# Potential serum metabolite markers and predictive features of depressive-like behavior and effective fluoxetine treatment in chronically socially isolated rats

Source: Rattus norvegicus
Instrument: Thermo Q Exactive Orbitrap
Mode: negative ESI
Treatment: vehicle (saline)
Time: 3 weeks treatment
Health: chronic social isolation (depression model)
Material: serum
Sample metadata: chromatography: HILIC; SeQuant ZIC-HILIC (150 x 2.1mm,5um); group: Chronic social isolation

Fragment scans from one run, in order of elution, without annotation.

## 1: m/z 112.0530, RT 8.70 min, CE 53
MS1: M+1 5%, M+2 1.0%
high: 112.0531
low: 91.8581, 67.9606, 51.9339

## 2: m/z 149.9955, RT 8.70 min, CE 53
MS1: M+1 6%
high: 106.0058, 149.9958, 144.9264, 73.0549, 88.0881, 108.0594, 57.0785

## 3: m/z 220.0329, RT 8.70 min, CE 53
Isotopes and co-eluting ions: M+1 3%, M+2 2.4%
high: 61.9882
mid: 84.7463, 125.4379, 192.0190, 56.7430, 72.3410

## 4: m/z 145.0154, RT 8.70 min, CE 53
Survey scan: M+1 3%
high: 100.2013, 59.0014, 59.2481

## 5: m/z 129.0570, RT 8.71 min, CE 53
high: 84.9436
mid: 127.4912, 87.6758, 93.5263, 63.5532, 66.3224

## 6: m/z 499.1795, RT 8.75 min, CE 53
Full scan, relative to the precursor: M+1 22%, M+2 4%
high: 310.3043, 394.2086, 91.9765, 204.0045, 203.1278

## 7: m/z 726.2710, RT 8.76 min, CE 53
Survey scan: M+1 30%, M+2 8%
high: 91.9731, 194.0726, 106.9381, 61.0836, 90.9301, 198.0652, 53.9021

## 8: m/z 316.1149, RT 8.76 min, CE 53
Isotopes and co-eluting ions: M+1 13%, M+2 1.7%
high: 91.9752, 259.6017, 84.1948, 156.6959, 111.1981, 67.4791, 167.2776, 56.1334, 118.6992, 50.0727, 64.1408

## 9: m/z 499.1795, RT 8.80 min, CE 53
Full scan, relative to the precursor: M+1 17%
high: 91.9764, 376.7772, 477.2205, 54.0705, 179.1926, 92.1224

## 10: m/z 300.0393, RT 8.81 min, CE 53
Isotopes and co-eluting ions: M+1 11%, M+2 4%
high: 96.9612, 91.9743, 79.9578, 138.9719, 300.0413
mid: 80.9657, 147.8798, 68.9845

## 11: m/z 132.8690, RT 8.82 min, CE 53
high: 132.8693
mid: 71.0141, 115.0048, 130.9386, 62.9093

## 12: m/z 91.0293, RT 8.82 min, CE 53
high: 91.0295
mid: 89.2165, 73.1438, 54.8820, 73.8066, 53.7459, 51.2740

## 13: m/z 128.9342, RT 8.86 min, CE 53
high: 113.0807, 123.3776, 116.9407, 102.5912

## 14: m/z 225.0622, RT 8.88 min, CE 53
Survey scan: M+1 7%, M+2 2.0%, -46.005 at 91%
high: 93.0466, 66.0349, 120.0125, 93.0271

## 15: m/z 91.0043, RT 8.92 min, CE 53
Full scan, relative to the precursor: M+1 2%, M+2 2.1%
high: 88.0292, 74.1761, 77.6018, 69.3137, 54.7091, 51.1494, 53.9615

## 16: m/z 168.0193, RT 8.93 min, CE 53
high: 125.0205
mid: 124.0166, 69.0095, 97.0247, 70.0130, 96.0211, 97.0185
low: 143.0304, 97.0057, 147.0968, 155.8548, 96.0654

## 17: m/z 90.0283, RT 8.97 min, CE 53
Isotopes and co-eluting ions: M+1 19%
high: 90.0284
low: 51.0361

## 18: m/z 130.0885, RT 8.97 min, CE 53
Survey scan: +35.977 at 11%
high: 130.0885
mid: 91.9733, 72.9793, 85.0970

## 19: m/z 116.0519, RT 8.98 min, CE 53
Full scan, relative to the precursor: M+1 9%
high: 116.0521
low: 104.0587, 70.3195, 51.4883, 89.2263, 51.6548

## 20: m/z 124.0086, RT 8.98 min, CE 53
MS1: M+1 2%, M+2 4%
high: 79.9577, 124.0088

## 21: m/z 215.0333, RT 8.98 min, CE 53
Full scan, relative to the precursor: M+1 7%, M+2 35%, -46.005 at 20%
high: 102.7185, 65.6675

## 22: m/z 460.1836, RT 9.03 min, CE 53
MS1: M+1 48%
high: 91.9751
mid: 360.3716, 355.3842, 401.0193, 444.6832, 353.0160, 91.9698, 113.9549, 56.0607

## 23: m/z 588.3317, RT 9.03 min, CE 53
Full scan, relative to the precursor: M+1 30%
high: 529.3130, 78.9594
low: 59.0137, 304.2366, 528.3089, 303.2326, 152.9969, 168.0442, 91.9719, 91.9777

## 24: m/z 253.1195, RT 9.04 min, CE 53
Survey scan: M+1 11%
high: 94.0308
mid: 66.0349, 253.1187, 124.0418
low: 91.9754, 212.9723, 63.0651, 124.1216, 190.1789

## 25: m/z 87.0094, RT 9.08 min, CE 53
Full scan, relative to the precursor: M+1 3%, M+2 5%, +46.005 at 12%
high: 87.0094
mid: 67.9400, 54.5739, 64.1801, 58.4295, 57.3138

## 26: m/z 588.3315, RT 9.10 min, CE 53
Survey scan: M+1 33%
high: 78.9594, 530.3208
mid: 305.2496
low: 91.9755, 59.0137, 529.3118, 168.0448, 80.9637, 152.9968, 367.8256, 224.0700, 412.8222, 305.7099, 150.1287

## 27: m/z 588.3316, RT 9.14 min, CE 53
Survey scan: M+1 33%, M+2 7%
high: 78.9594, 530.3207
mid: 305.2477
low: 91.9741, 80.9638, 168.0441, 152.9968, 528.3108, 529.3156, 224.0691, 535.7730, 314.1295, 59.0134, 439.7208

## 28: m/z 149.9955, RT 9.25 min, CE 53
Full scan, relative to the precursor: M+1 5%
high: 106.0062, 147.9960, 97.8845, 51.9403

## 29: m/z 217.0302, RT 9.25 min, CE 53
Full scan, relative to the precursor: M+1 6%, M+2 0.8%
high: 217.0312, 91.9778, 182.1736
mid: 61.0611

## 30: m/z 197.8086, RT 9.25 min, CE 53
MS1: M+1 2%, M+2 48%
high: 162.8403
mid: 197.8089, 160.8433
low: 50.9546

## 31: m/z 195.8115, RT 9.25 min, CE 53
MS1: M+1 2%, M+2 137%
high: 160.8433
mid: 195.8118
low: 91.9749, 141.9250, 67.1009, 73.0915, 85.0911

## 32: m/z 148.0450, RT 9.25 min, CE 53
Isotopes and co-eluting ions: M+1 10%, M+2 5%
high: 91.9764
mid: 132.6342, 148.0453, 79.3484, 68.5339, 69.8244, 63.0108, 80.7625, 77.3488, 63.4425

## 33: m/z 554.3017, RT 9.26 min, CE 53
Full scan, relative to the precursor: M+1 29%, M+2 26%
high: 78.9595
mid: 505.3129, 280.2361, 279.2334, 91.9750
low: 495.3242, 270.2520, 529.5527, 152.9962, 256.1838, 102.9707, 78.9982

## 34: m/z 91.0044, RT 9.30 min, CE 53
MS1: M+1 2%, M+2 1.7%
high: 52.1634, 73.8151, 88.9536, 72.2617, 56.4903, 67.1053

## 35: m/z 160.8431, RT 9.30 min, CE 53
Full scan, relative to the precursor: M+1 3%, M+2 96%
high: 160.8433
low: 74.6175, 75.0812, 68.1680, 55.1636

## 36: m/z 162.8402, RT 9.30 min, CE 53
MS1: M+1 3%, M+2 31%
high: 162.8402
low: 143.6649, 138.2080, 141.7052, 138.4684, 73.9304

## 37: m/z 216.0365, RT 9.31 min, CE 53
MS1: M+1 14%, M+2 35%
high: 91.9765
mid: 77.0848, 157.0894, 166.2152, 56.9542

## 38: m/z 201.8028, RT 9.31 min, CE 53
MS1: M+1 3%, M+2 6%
high: 164.8367
mid: 201.8033, 166.8338, 91.9750, 142.0796

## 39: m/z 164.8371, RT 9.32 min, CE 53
high: 164.8371
low: 139.0488, 77.3438, 119.6780, 163.3051, 104.9944, 118.2248, 102.7175, 81.5310, 150.5099, 74.7844, 59.2175, 55.1778, 53.1857

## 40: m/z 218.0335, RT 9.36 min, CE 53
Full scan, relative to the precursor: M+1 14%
high: 188.9547, 182.0748, 88.0845, 50.0170

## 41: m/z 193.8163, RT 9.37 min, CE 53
high: 158.8477
mid: 91.9736, 70.9461, 193.8162, 170.1857, 51.9705, 75.0015

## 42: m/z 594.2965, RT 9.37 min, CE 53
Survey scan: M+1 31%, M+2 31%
high: 78.9595, 544.3040, 594.2957
low: 521.5808, 340.6968, 380.0464, 187.0928

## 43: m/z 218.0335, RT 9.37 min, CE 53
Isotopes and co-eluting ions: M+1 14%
high: 199.1370, 95.0028, 157.0851, 68.0890

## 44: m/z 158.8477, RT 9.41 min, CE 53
high: 158.8478
low: 105.2149, 107.1081, 69.0998, 66.6467, 84.8366, 52.1259, 55.3485, 65.6402, 53.2593

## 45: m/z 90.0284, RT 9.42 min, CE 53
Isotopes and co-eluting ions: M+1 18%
high: 90.0285
low: 75.9783

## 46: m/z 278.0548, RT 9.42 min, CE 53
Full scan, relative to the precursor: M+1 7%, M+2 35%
high: 91.9743, 266.8629, 68.8754, 54.0467, 64.2259, 61.6945, 54.8331, 84.2128
mid: 54.1762

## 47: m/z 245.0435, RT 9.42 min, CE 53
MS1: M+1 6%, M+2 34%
high: 91.9732, 124.1348
mid: 59.0137, 91.9782, 70.0343

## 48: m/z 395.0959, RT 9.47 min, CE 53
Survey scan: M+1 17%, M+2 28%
high: 215.0336
low: 369.5652, 113.3138, 52.1756, 68.2370, 230.6975, 357.6016, 120.7981, 50.6705, 54.5844, 55.0412, 56.5939

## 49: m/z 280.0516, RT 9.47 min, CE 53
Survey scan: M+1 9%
high: 140.3382, 242.4787, 92.9525, 64.5769, 83.7740, 63.0621, 60.2737, 64.2168, 56.8593, 59.0902

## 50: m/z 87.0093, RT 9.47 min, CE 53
high: 87.0094
mid: 57.6370, 64.4370, 55.8499, 57.4595

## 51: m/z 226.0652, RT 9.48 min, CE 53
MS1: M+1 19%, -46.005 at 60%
high: 216.3724, 64.2774, 181.3033, 82.6723, 134.1985, 77.8259, 51.7606

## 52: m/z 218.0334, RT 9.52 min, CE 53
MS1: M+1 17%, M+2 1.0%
high: 205.7549, 189.2452, 97.9825, 105.0083

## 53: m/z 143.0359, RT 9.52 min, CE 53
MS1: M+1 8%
high: 85.0301, 71.0140, 87.0096
mid: 143.0358, 91.9722, 69.0349

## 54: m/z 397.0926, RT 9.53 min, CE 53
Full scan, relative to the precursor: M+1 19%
high: 217.0302
mid: 73.4919
low: 191.1227, 87.3000, 65.5883, 219.6268, 104.0381, 122.3184, 104.8247

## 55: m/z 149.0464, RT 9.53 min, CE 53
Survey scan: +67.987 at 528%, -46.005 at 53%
high: 59.0135
mid: 91.9746, 101.9847, 74.9866, 111.1421, 53.0332

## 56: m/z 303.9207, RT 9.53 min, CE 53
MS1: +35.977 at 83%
high: 125.8739, 91.9732, 227.0715, 122.1558, 75.0330

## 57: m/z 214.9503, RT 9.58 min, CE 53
high: 91.9745, 113.1264, 75.9300, 68.0516

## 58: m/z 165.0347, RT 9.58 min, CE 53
high: 79.9577, 165.0349
mid: 106.9822, 80.9656
low: 124.0085, 94.9816

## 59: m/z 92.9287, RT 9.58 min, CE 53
high: 92.9289
mid: 74.4940, 82.3395, 73.1087, 57.6051, 63.6915

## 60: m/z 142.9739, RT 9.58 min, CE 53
high: 72.9432, 71.0139, 85.0302
mid: 83.9724, 54.0310
